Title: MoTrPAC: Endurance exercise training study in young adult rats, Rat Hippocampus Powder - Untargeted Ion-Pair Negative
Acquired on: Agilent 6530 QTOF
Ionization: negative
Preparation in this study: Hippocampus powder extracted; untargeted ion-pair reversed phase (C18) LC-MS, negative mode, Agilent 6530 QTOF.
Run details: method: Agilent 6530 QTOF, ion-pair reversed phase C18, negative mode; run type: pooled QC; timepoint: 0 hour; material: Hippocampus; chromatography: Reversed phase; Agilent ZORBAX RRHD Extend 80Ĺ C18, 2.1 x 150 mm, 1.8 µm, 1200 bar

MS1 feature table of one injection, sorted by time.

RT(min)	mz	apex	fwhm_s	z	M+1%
15.10	513.992	1.3e3	41	-	-
15.10	641.959	1.0e3	29	-	-
15.10	788.615	9.6e2	56	-	-
15.12	628.361	3.3e3	6	1	38
15.12	656.832	3.1e3	14	-	-
15.12	835.535	1.9e3	6	-	-
15.12	1076.650	1.6e3	6	-	-
15.12	508.222	1.4e3	6	-	-
15.12	1161.628	1.2e3	6	1	42
15.12	1103.998	1.1e3	12	-	-
15.12	566.346	1.1e3	16	-	-
15.12	1188.980	9.9e2	12	-	-
15.15	628.316	2.6e3	3	-	-
15.17	573.422	3.2e3	6	-	-
15.17	834.532	2.5e3	6	-	-
15.17	607.263	2.3e3	6	-	-
15.17	473.230	1.5e3	6	-	-
15.17	569.322	1.4e3	10	-	-
15.17	367.232	1.3e3	17	-	-
15.17	1038.017	1.2e3	10	-	-
15.17	573.314	1.2e3	22	-	-
15.17	561.356	1.2e3	49	-	-
15.17	1004.488	1.1e3	6	-	-
15.17	919.505	9.9e2	7	-	-
15.18	1166.696	2.9e3	13	-	-
15.18	516.967	1.0e3	9	-	-
15.20	554.007	1.8e3	39	-	-
15.20	511.017	1.4e3	28	-	-
15.20	638.986	1.4e3	15	-	-
15.20	868.062	1.1e3	12	-	-
15.20	472.261	9.3e2	11	-	-
15.20	495.139	8.9e2	4	-	-
15.22	546.300	2.3e3	7	1	57
15.22	468.199	2.2e3	4	-	-
15.22	862.271	1.4e3	5	-	-
15.22	563.272	1.4e3	5	-	-
15.22	568.318	1.3e3	17	-	-
15.22	838.408	1.2e3	4	1	55
15.22	377.191	1.2e3	25	-	-
15.22	728.644	1.1e3	44	-	-
15.22	677.999	1.1e3	16	-	-
15.22	886.208	8.6e2	7	-	-
15.23	549.320	3.3e3	6	-	-
15.23	528.475	2.7e3	18	-	-
15.23	804.252	2.1e3	5	-	-
15.23	465.224	2.0e3	4	-	-
15.23	719.275	1.9e3	5	-	-
15.23	716.257	1.8e3	5	-	-
15.23	491.323	1.6e3	7	-	-
15.23	838.269	1.6e3	4	-	-
15.23	760.425	1.6e3	5	-	-
15.23	556.982	1.3e3	35	-	-
15.23	543.369	1.3e3	6	-	-
15.23	464.341	1.1e3	5	-	-
15.23	947.249	1.1e3	5	-	-
15.23	713.353	1.1e3	5	-	-
15.23	686.364	1.1e3	5	-	-
15.23	1032.222	1.0e3	4	-	-
15.23	1059.187	1.0e3	4	-	-
15.23	971.192	9.7e2	4	-	-
15.23	777.289	9.2e2	5	-	-
15.23	298.159	9.2e2	5	-	-
15.23	502.298	8.6e2	4	-	-
15.23	559.955	8.5e2	11	-	-
15.25	460.284	2.7e3	5	1	33
15.25	469.284	2.4e3	6	-	-
15.25	668.315	2.3e3	5	-	-
15.25	692.314	1.9e3	6	-	-
15.25	687.382	1.9e3	6	-	-
15.25	513.311	1.7e3	6	-	-
15.25	889.229	1.6e3	5	-	-
15.25	566.500	1.5e3	9	-	-
15.25	801.229	1.5e3	8	-	-
15.25	461.368	1.5e3	7	-	-
15.25	684.410	1.2e3	5	-	-
15.25	526.458	1.2e3	7	-	-
15.25	601.944	1.1e3	23	-	-
15.25	923.246	1.0e3	4	-	-
15.25	551.328	8.7e2	7	-	-
15.27	447.172	2.2e3	6	-	-
15.27	529.174	1.7e3	5	-	-
15.27	608.204	1.2e3	6	-	-
15.27	1041.632	9.7e2	6	-	-
15.28	523.227	3.1e3	5	1	20
15.28	526.201	2.8e3	6	-	-
15.28	796.548	2.6e3	5	1	50
15.28	939.529	2.1e3	5	1	47
15.28	942.503	1.9e3	4	-	-
15.28	353.216	1.6e3	10	-	-
15.28	659.427	1.6e3	4	-	-
15.28	601.364	1.5e3	5	-	-
15.28	622.234	1.4e3	6	-	-
15.28	1019.647	1.2e3	6	-	-
15.28	899.234	1.2e3	10	-	-
15.28	280.159	1.0e3	19	-	-
15.28	1022.670	9.5e2	8	1	72
15.28	821.516	8.9e2	11	-	-
15.28	1102.670	8.3e2	8	1	65
15.30	534.281	3.1e3	6	-	-
15.30	983.210	2.7e3	13	-	-
